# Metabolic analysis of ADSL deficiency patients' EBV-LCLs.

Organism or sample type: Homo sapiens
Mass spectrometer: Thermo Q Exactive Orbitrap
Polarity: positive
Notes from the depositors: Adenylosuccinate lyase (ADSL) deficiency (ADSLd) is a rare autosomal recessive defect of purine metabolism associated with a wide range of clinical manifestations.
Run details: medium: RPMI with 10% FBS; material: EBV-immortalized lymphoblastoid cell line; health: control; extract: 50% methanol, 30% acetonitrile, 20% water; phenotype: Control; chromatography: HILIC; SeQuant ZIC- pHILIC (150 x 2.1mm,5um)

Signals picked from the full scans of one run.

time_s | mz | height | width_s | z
1211 | 139.018 | 2.5e6 | 41 | -
1217 | 104.071 | 2.7e6 | 113 | -
1217 | 139.018 | 2.4e6 | 106 | -
1226 | 234.077 | 6.7e6 | 120 | 1
1234 | 171.113 | 5.6e6 | 18 | -
1257 | 171.113 | 5.4e6 | 13 | -
1258 | 304.248 | 6.0e6 | 233 | 1
1258 | 287.222 | 1.8e6 | 230 | 1
1266 | 171.113 | 7.1e6 | 11 | -
1266 | 194.085 | 3.5e6 | 198 | 1
1272 | 276.196 | 1.4e6 | 20 | -
1277 | 171.113 | 6.4e6 | 9 | -
1295 | 171.113 | 5.9e6 | 26 | -
1303 | 124.087 | 3.1e6 | 47 | -
1321 | 144.982 | 8.7e6 | 125 | -
1321 | 166.098 | 2.1e6 | 60 | -
1346 | 166.098 | 2.7e6 | 34 | -
1406 | 166.098 | 3.7e6 | 52 | -
1406 | 128.954 | 3.3e6 | 155 | -
1407 | 124.087 | 5.5e6 | 122 | -
1407 | 143.082 | 2.8e6 | 106 | -
1414 | 171.113 | 5.6e6 | 18 | -
1419 | 166.098 | 3.4e6 | 18 | -
1419 | 143.082 | 2.7e6 | 18 | -
1424 | 228.269 | 1.5e6 | 28 | -
1426 | 83.060 | 4.9e6 | 112 | -
1429 | 101.071 | 6.1e6 | 127 | -
1430 | 304.300 | 1.9e6 | 39 | 1
1432 | 171.113 | 5.9e6 | 20 | -
1433 | 83.060 | 4.8e6 | 14 | -
1443 | 101.071 | 8.0e6 | 56 | -
1443 | 143.082 | 3.1e6 | 20 | -
1461 | 171.113 | 6.7e6 | 30 | -
1491 | 83.060 | 5.6e6 | 6 | -
1493 | 101.071 | 7.8e6 | 10 | -
